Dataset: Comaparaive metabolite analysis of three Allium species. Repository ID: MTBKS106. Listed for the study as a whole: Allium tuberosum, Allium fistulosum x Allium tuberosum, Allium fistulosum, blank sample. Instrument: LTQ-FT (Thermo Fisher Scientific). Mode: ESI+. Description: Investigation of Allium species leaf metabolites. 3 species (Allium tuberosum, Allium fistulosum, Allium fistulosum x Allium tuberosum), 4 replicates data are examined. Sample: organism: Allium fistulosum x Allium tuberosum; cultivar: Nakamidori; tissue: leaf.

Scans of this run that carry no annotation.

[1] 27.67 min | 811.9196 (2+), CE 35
{"mass": [666.5467, 680.2990, 681.1507, 722.8367, 723.5837, 728.1166, 736.9686, 738.0379, 788.3380, 789.0624, 793.7178, 802.2136, 1065.5011, 1066.4938, 1164.7043, 1165.6122, 1166.6462, 1222.5579],
 "rel_int": [11, 41, 13, 12, 5, 3, 100, 8, 13, 9, 6, 7, 3, 7, 8, 13, 5, 7]}

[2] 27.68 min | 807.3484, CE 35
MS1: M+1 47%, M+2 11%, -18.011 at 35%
{"mass": [492.2283, 523.1459, 524.2728, 613.2466, 644.5793, 645.2326, 685.2972, 686.3185, 775.2286],
 "rel_int": [4, 13, 18, 23, 16, 100, 6, 6, 21]}

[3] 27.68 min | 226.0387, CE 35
{"mass": [208.1143, 209.2297, 210.0731, 212.1138],
 "rel_int": [4, 12, 100, 6]}

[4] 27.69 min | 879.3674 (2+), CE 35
{"mass": [583.0784, 602.0532, 625.0558, 676.2506, 685.1517, 686.0613, 693.4119, 714.1957, 717.2950, 782.3668, 789.3049, 798.1750, 798.8499, 819.9299, 834.9063, 843.1889, 849.5557, 854.2610, 860.5489, 861.4631, 864.6055, 975.2963, 1006.8794, 1084.5684, 1090.6155, 1105.4218, 1158.2225, 1271.1663],
 "rel_int": [18, 24, 22, 22, 54, 21, 17, 19, 48, 19, 89, 100, 18, 23, 65, 60, 19, 97, 46, 59, 22, 31, 22, 51, 21, 38, 21, 21]}

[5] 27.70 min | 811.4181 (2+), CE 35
{"mass": [665.8318, 666.5496, 680.0621, 681.0055, 722.6982, 736.5798, 737.5132, 787.8150, 788.5338, 793.3045, 794.1130, 801.7082, 994.4495, 1065.4924, 1066.4807, 1164.5863, 1165.6306, 1166.7014, 1221.5750, 1222.5664],
 "rel_int": [10, 7, 49, 12, 16, 100, 22, 11, 12, 6, 4, 8, 4, 8, 5, 19, 11, 4, 7, 6]}

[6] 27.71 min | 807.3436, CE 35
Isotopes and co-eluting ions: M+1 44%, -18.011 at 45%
{"mass": [492.3011, 523.3013, 524.2539, 613.2594, 645.1212, 653.1528, 685.1644, 686.2835, 775.2183],
 "rel_int": [5, 7, 14, 14, 100, 3, 6, 5, 22]}

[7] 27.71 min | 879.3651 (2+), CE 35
{"mass": [412.4089, 512.0369, 624.6823, 705.4074, 712.2864, 721.3153, 737.3891, 760.0039, 772.9983, 789.5469, 798.4119, 829.9335, 843.4083, 860.9221, 863.4958, 864.3862, 888.5479, 931.5732, 982.8970, 990.4177, 1036.9932, 1062.6301, 1079.9895, 1081.2749, 1104.5540, 1111.8794, 1229.1589, 1413.0817],
 "rel_int": [28, 31, 31, 34, 28, 30, 49, 25, 82, 27, 65, 42, 31, 56, 25, 63, 32, 40, 69, 62, 100, 38, 50, 36, 43, 33, 44, 25]}

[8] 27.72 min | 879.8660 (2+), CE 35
{"mass": [717.7593, 740.7875, 741.6473, 746.5439, 752.7775, 770.7216, 782.3327, 789.4037, 790.5156, 798.2914, 807.6502, 823.7048, 836.2705, 843.2036, 846.1969, 854.1093, 862.9676, 864.4272, 939.4590, 951.0703, 951.8047, 1014.7600, 1019.6450, 1047.2722, 1051.0994, 1053.8916, 1079.6206, 1107.2188],
 "rel_int": [60, 36, 23, 33, 32, 25, 30, 95, 27, 74, 27, 39, 25, 88, 47, 100, 25, 35, 32, 24, 26, 38, 24, 25, 29, 29, 26, 29]}

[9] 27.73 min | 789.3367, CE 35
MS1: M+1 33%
{"mass": [627.1849, 634.2368, 666.2153, 667.3807, 668.2764, 739.2213, 757.2691, 771.3190],
 "rel_int": [8, 5, 30, 3, 4, 5, 100, 4]}

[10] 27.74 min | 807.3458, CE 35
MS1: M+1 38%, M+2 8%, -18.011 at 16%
{"mass": [523.0882, 524.0889, 569.3306, 613.2545, 627.1111, 644.5540, 645.2191, 654.2242, 685.2175, 686.2711, 774.2030, 775.3080, 789.2475],
 "rel_int": [7, 7, 4, 15, 6, 10, 100, 4, 9, 8, 5, 33, 9]}

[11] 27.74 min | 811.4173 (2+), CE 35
{"mass": [666.0366, 680.0991, 681.0184, 722.3859, 723.1315, 727.7158, 736.5894, 737.4657, 787.8627, 788.5566, 793.1953, 794.0691, 802.0009, 1065.4707, 1066.4574, 1164.5942, 1165.5211, 1221.5590, 1222.6185],
 "rel_int": [11, 46, 9, 7, 7, 4, 100, 20, 11, 11, 7, 3, 3, 6, 4, 17, 9, 6, 5]}

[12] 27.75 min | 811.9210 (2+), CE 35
{"mass": [666.1763, 666.9908, 679.8441, 680.5291, 681.4706, 722.8340, 723.5634, 736.9668, 737.9132, 788.3583, 789.0338, 793.7529, 794.6209, 802.2159, 995.4771, 1065.4910, 1066.5054, 1164.5393, 1165.5721, 1166.5887, 1222.6146],
 "rel_int": [9, 4, 8, 37, 4, 7, 5, 100, 7, 10, 7, 9, 3, 6, 3, 3, 7, 6, 13, 5, 6]}

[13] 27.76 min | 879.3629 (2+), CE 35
{"mass": [569.3023, 679.9713, 701.3803, 717.3425, 723.0115, 726.3129, 732.3303, 736.8663, 746.9007, 770.1066, 789.4335, 798.6268, 833.6158, 835.4147, 841.1552, 843.2725, 844.6785, 847.2023, 849.5184, 854.3710, 861.1464, 1015.1431, 1031.3385, 1033.6191, 1039.1316, 1261.7150, 1392.4730, 1415.5972],
 "rel_int": [63, 32, 49, 100, 40, 38, 26, 40, 43, 33, 79, 79, 30, 33, 38, 76, 31, 39, 24, 93, 79, 38, 34, 40, 30, 29, 46, 31]}

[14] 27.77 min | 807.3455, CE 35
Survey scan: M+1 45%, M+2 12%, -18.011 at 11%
{"mass": [523.2845, 524.1317, 559.2999, 580.4698, 611.6186, 613.1962, 627.2796, 633.9581, 644.5251, 645.2896, 685.3973, 762.9453, 765.2031, 774.2740, 775.3408, 777.4123, 788.5862, 789.3275],
 "rel_int": [8, 14, 4, 8, 4, 17, 12, 6, 31, 100, 9, 3, 3, 15, 41, 3, 11, 14]}

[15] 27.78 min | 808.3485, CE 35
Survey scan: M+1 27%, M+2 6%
{"mass": [492.1287, 523.0916, 524.2711, 525.2298, 556.8214, 559.2586, 576.7758, 580.2307, 588.2111, 596.1475, 613.4578, 614.4247, 627.2040, 628.2534, 645.2252, 646.1675, 680.3848, 685.0259, 686.7127, 697.5207, 764.2878, 775.1584, 776.2357, 780.5096, 789.0800, 789.6900, 790.2933, 796.7600],
 "rel_int": [8, 11, 10, 6, 5, 5, 7, 10, 7, 17, 7, 9, 16, 27, 58, 100, 13, 6, 12, 15, 12, 28, 36, 20, 12, 6, 27, 8]}

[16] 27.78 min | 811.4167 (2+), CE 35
{"mass": [666.0332, 666.9776, 679.8644, 680.5339, 722.5906, 727.7199, 736.5698, 737.5246, 787.8712, 788.6728, 793.1826, 794.1114, 801.7611, 994.5041, 1065.4646, 1066.5007, 1164.5314, 1165.5400, 1166.6388, 1221.5972, 1222.6082],
 "rel_int": [16, 3, 31, 26, 9, 6, 100, 21, 10, 15, 8, 4, 8, 4, 7, 4, 16, 9, 4, 7, 5]}

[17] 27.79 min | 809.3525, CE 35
{"mass": [379.0771, 396.0733, 448.9131, 523.8387, 614.4223, 628.1514, 629.3066, 645.3612, 646.1376, 647.2250, 665.1908, 678.9256, 680.2473, 686.1568, 711.4579, 718.3830, 726.1862, 727.9814, 735.9330, 744.3012, 764.6845, 776.3359, 777.3757, 780.4441, 781.3029, 790.4976, 791.3811, 792.4318],
 "rel_int": [10, 9, 10, 7, 17, 12, 17, 15, 100, 36, 10, 9, 19, 7, 9, 7, 6, 8, 8, 11, 8, 16, 22, 84, 20, 35, 39, 11]}

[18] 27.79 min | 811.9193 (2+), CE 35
{"mass": [666.3210, 667.1668, 680.2721, 681.0158, 722.5319, 723.1744, 728.5969, 736.8386, 737.5750, 788.5804, 793.6411, 794.4514, 802.1752, 995.4946, 1065.6504, 1066.5033, 1164.5319, 1165.5304, 1166.5548, 1222.6608],
 "rel_int": [12, 4, 46, 18, 4, 13, 4, 100, 31, 22, 11, 3, 8, 3, 5, 6, 6, 16, 6, 6]}

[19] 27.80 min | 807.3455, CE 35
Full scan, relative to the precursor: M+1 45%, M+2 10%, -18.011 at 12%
{"mass": [235.0494, 480.3705, 492.3472, 523.4120, 524.3143, 573.1504, 582.4523, 587.5251, 595.3420, 612.3033, 613.1891, 627.1804, 644.1201, 645.1921, 656.3996, 663.3585, 683.9529, 716.9207, 745.9853, 760.1188, 768.6716, 774.5986, 775.3668, 783.2099, 789.1647],
 "rel_int": [3, 3, 3, 6, 6, 3, 3, 4, 4, 6, 16, 23, 7, 100, 4, 3, 4, 8, 5, 7, 5, 10, 43, 6, 8]}

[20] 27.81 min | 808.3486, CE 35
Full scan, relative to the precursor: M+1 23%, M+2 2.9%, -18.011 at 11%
{"mass": [379.2200, 493.3810, 523.2638, 525.2360, 543.5212, 552.9946, 580.0871, 608.5051, 612.9806, 614.0931, 627.1650, 628.3152, 645.2165, 646.1495, 680.5899, 685.8342, 686.8967, 697.3937, 759.0696, 768.2549, 772.4540, 775.2848, 776.3832, 780.3945, 789.2762, 790.1475, 791.1552, 793.7590],
 "rel_int": [9, 10, 14, 8, 8, 11, 13, 11, 23, 28, 22, 35, 100, 39, 20, 9, 12, 16, 7, 9, 14, 31, 49, 30, 16, 43, 17, 16]}

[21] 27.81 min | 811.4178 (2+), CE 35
{"mass": [666.0582, 666.9330, 680.1003, 681.0690, 722.3848, 723.0677, 727.6642, 736.5755, 737.4983, 787.8907, 788.5681, 793.2494, 794.2155, 801.6762, 994.5035, 1065.4659, 1066.4393, 1164.5696, 1165.5728, 1166.6031, 1221.5323, 1222.5024],
 "rel_int": [15, 3, 57, 9, 8, 9, 4, 100, 22, 12, 11, 10, 4, 7, 6, 8, 4, 18, 11, 3, 7, 5]}

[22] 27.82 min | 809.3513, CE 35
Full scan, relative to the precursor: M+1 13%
{"mass": [413.3533, 587.3989, 614.4078, 615.3687, 627.0612, 628.1811, 629.0724, 645.1384, 646.3093, 647.2502, 678.7418, 679.6718, 680.4836, 681.2695, 697.1324, 765.4703, 774.4265, 775.5021, 776.3052, 777.3849, 780.4100, 781.4004, 789.9871, 790.6516, 791.3328, 792.0975, 793.0717, 794.1526],
 "rel_int": [11, 13, 14, 16, 14, 31, 32, 15, 71, 26, 15, 18, 49, 20, 10, 10, 11, 16, 39, 19, 100, 19, 48, 41, 68, 15, 11, 10]}

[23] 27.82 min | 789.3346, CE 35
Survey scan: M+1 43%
{"mass": [627.2780, 634.1880, 635.2946, 636.3146, 666.2507, 667.2344, 668.3205, 739.3271, 753.1569, 757.1886, 771.2292],
 "rel_int": [4, 6, 11, 16, 13, 35, 38, 6, 4, 100, 3]}

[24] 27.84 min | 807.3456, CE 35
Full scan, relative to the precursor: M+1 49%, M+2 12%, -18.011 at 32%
{"mass": [328.0526, 450.1231, 491.9771, 504.9757, 557.5367, 575.4621, 589.6636, 613.3082, 627.0724, 643.1783, 645.2039, 661.8707, 663.5433, 683.4119, 731.1271, 752.3082, 757.1965, 759.5198, 775.1913, 787.7890, 788.8588, 789.5009, 791.0072, 791.6179, 792.5435],
 "rel_int": [6, 4, 4, 4, 3, 7, 5, 34, 23, 5, 100, 5, 3, 4, 4, 4, 4, 4, 47, 4, 10, 8, 7, 12, 6]}

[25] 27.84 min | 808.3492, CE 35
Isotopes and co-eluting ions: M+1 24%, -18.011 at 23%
{"mass": [377.6993, 538.3827, 552.3845, 580.2687, 613.1245, 614.2809, 626.4858, 627.1225, 628.1834, 631.3722, 645.3983, 646.3762, 650.2697, 679.9713, 697.7074, 710.0053, 710.8134, 726.1891, 727.7189, 746.3452, 764.3896, 775.2545, 776.2664, 780.4202, 789.5190, 790.3475, 791.3621, 792.6611],
 "rel_int": [11, 14, 8, 8, 14, 31, 10, 8, 36, 8, 75, 58, 12, 16, 13, 16, 9, 8, 9, 10, 12, 33, 23, 100, 13, 40, 29, 10]}

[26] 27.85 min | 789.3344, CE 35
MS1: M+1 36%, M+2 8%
{"mass": [634.2622, 635.2372, 636.1799, 666.1874, 667.1872, 668.2173, 739.2582, 757.2753],
 "rel_int": [6, 5, 8, 11, 19, 19, 5, 100]}

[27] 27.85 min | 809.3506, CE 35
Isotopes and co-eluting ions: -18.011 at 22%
{"mass": [379.2114, 396.3079, 549.6580, 584.3360, 613.7242, 614.3895, 641.6690, 645.1857, 646.2172, 647.2409, 664.8001, 678.8093, 680.4125, 681.6048, 697.3658, 698.2076, 743.6889, 764.4834, 768.5493, 774.4780, 776.4327, 777.4357, 780.3551, 781.2905, 790.4041, 791.3931, 792.5547, 793.2582],
 "rel_int": [10, 13, 6, 6, 6, 8, 6, 10, 40, 10, 13, 10, 42, 8, 11, 10, 6, 19, 9, 19, 47, 8, 100, 24, 27, 50, 66, 30]}

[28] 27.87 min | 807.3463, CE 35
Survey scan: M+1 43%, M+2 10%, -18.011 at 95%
{"mass": [340.1186, 387.1249, 464.2704, 492.4311, 537.4631, 559.0745, 592.4603, 596.1117, 599.1516, 601.4291, 611.1744, 613.2498, 627.2412, 629.3253, 640.3320, 644.6290, 645.2846, 654.4220, 685.2158, 725.5018, 738.4948, 751.6128, 760.5296, 771.3129, 773.5740, 775.3445, 789.1674, 789.9446],
 "rel_int": [4, 6, 5, 9, 5, 4, 3, 8, 4, 6, 5, 21, 20, 4, 6, 25, 36, 7, 9, 9, 4, 16, 10, 4, 5, 100, 12, 5]}

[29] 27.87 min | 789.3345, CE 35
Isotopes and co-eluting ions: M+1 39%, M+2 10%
{"mass": [634.1611, 635.2103, 636.3267, 666.1951, 667.2343, 668.2533, 739.3178, 757.2289],
 "rel_int": [6, 3, 3, 12, 10, 10, 5, 100]}

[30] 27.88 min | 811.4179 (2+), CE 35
{"mass": [666.0458, 666.9607, 680.0694, 681.0239, 722.6405, 736.6185, 737.5261, 788.1572, 789.0735, 793.2039, 801.7446, 994.4898, 1065.4893, 1066.4854, 1164.5234, 1165.5596, 1166.6478, 1221.6189, 1222.6235],
 "rel_int": [13, 3, 46, 9, 14, 100, 16, 20, 5, 7, 7, 3, 6, 4, 16, 8, 4, 5, 5]}
